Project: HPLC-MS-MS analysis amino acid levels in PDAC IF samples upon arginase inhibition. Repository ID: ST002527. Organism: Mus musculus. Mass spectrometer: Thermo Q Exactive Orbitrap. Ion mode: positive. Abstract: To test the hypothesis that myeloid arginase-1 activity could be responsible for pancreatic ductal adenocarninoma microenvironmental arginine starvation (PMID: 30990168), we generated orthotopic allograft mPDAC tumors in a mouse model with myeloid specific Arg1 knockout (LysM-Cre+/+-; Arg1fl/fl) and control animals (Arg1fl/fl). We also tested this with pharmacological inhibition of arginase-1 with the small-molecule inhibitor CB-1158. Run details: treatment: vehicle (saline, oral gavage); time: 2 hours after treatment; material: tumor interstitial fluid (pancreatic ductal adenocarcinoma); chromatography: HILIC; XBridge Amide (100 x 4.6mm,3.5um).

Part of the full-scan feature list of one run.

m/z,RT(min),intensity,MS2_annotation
64.016,9.20,4.1e6,
140.936,9.20,8.7e5,
414.896,9.22,8.6e6,
274.909,9.22,1.3e6,
218.943,9.25,6.5e7,
316.919,9.25,3.3e7,
64.016,9.25,2.1e7,
398.922,9.25,1.5e7,
105.042,9.25,1.1e7,
480.925,9.25,6.6e6,
160.901,9.25,4.3e6,
496.899,9.25,3.7e6,
258.935,9.25,1.6e6,
340.881,9.25,1.1e6,
78.956,9.25,8.8e5,
300.946,9.27,4.6e7,
104.992,9.27,3.5e7,
382.948,9.27,1.9e7,
104.107,9.27,1.2e7,
96.922,9.27,1.9e6,
148.060,9.27,1.5e6,glutamic acid; C5H9NO4 [M+H]+
132.077,9.27,1.4e6,
161.992,9.27,1.3e6,
324.907,9.27,1.2e6,
200.068,9.27,1.2e6,
276.901,9.27,9.3e5,
150.977,9.27,8.7e5,
280.091,9.27,8.1e5,
286.930,9.27,7.3e5,
156.042,9.27,7.2e5,
120.966,9.29,4.4e7,
464.951,9.29,9.6e6,
144.927,9.29,2.6e6,
202.969,9.32,7.2e7,
64.016,9.32,6.7e7,
242.961,9.32,1.9e6,
308.933,9.32,1.7e6,
270.956,9.32,1.4e6,
260.928,9.32,9.3e5,
284.972,9.34,8.2e7,
104.992,9.37,1.8e8,
366.974,9.37,3.5e7,
448.978,9.37,2.0e7,
186.986,9.39,2.1e6,
104.988,9.39,1.4e6,
186.982,9.39,7.8e5,
64.016,9.41,6.8e7,
269.013,9.44,1.5e6,
82.026,9.44,1.0e6,
64.016,9.46,7.2e7,
351.001,9.49,1.1e8,
254.982,9.49,4.1e6,
228.021,9.49,3.8e6,
135.003,9.49,2.3e6,
187.004,9.49,1.9e6,
435.008,9.49,1.8e6,
336.985,9.49,1.5e6,
418.988,9.49,9.7e5,
299.008,9.49,8.1e5,
105.042,9.51,3.6e7,
90.977,9.51,1.1e6,
104.992,9.53,2.3e8,
64.016,9.53,7.5e7,
146.019,9.53,4.9e7,
172.979,9.53,1.5e6,
186.995,9.56,3.0e8,
268.998,9.56,2.9e8,
433.004,9.56,7.2e7,
352.004,9.56,9.6e6,
188.999,9.58,2.2e6,
64.016,9.60,7.1e7,
187.002,9.60,1.5e6,
106.996,9.60,9.8e5,
104.992,9.67,2.1e8,
105.042,9.67,3.4e7,
187.998,9.67,1.3e7,
165.013,9.67,2.8e6,
244.954,9.67,2.4e6,
186.986,9.67,2.3e6,
326.956,9.67,1.1e6,
408.959,9.67,8.6e5,
64.016,9.70,7.3e7,
186.988,9.72,1.9e6,
186.992,9.74,5.7e6,
62.982,9.74,8.8e5,
104.992,9.77,2.1e8,
83.060,9.82,3.8e6,
64.016,9.86,6.0e7,
187.005,9.93,1.7e6,
62.982,9.93,1.2e6,
374.962,9.96,4.7e6,
64.016,10.00,5.5e7,
456.965,10.00,1.8e6,
104.996,10.00,9.5e5,
292.959,10.03,8.9e6,
64.016,10.05,4.3e7,
226.987,10.05,1.0e7,
128.953,10.08,1.7e7,
83.060,10.08,5.2e6,
270.977,10.08,1.3e6,
80.948,10.08,1.2e6,
106.971,10.08,1.1e6,
114.066,10.10,2.7e6,
62.982,10.10,2.1e6,
242.961,10.12,1.4e6,
250.949,10.12,1.1e6,
262.981,10.15,8.7e5,
210.956,10.15,7.9e5,
164.930,10.15,7.3e5,
83.060,10.17,5.3e6,
144.927,10.17,3.4e6,
222.005,10.17,1.1e6,
112.087,10.19,9.3e6,
78.956,10.22,9.2e5,
64.016,10.24,1.3e7,
146.165,10.24,6.3e6,
104.107,10.27,1.5e6,
185.990,10.27,9.2e5,
164.008,10.39,1.4e6,
83.060,10.44,5.5e6,
123.055,10.44,7.2e5,
129.102,10.52,2.8e6,
142.026,10.59,5.4e6,
90.055,10.67,1.8e6,
181.028,10.88,3.9e6,
104.107,10.88,1.2e6,
90.055,10.90,1.8e6,
118.086,10.90,1.6e6,C5H12NO2+
122.081,10.90,1.2e6,
123.055,10.90,7.2e5,
206.055,11.06,2.1e6,
123.055,11.06,7.6e5,
184.073,11.16,1.6e7,C5H15NO4P+
222.029,11.16,1.3e6,
123.055,11.31,7.3e5,
83.060,11.41,4.2e6,
181.028,11.46,4.0e6,
114.066,11.49,2.8e6,C4H8N3O+
81.045,11.49,1.2e6,
122.083,11.70,1.4e6,
203.150,11.80,2.7e6,
75.076,11.87,1.9e6,
60.045,11.90,9.2e5,
90.055,11.92,1.8e6,
118.086,11.92,1.7e6,C5H12NO2+
139.111,11.95,1.1e6,
140.108,11.97,1.1e8,
122.084,11.97,3.9e7,
133.097,11.97,8.8e6,
139.105,11.97,4.1e6,
116.070,11.97,3.7e6,C5H10NO2+
121.081,11.97,1.3e6,
115.086,11.97,1.0e6,
75.076,12.00,2.5e6,
246.181,12.00,1.4e6,
122.097,12.10,1.4e7,
75.076,12.10,2.8e6,
137.103,12.12,8.1e5,
140.113,12.12,7.3e5,
357.249,12.17,7.3e5,
79.990,12.20,8.0e5,
122.084,12.25,2.2e7,
185.127,12.27,2.4e7,
147.112,12.27,2.0e7,
189.159,12.27,7.6e6,
130.086,12.27,5.8e6,C6H12NO2+
184.124,12.27,1.0e6,
137.103,12.32,1.1e6,
155.127,12.35,7.5e6,
148.116,12.35,1.4e6,
123.055,12.35,8.0e5,
83.060,12.37,4.4e6,
161.128,12.37,2.8e6,
122.084,12.47,1.2e7,
83.060,12.62,4.5e6,
83.060,12.98,4.3e6,
83.060,13.11,4.7e6,
81.045,13.28,1.1e6,
90.055,13.36,1.4e6,
83.060,13.75,4.9e6,
83.060,13.87,5.2e6,
118.086,13.95,1.4e6,C5H12NO2+
74.096,13.97,7.5e5,
81.045,14.08,1.4e6,
81.045,14.21,1.3e6,
60.045,14.46,1.4e6,
60.045,14.69,1.6e6,
60.045,14.74,1.5e6,
83.060,14.77,6.9e6,
79.990,14.77,1.3e6,
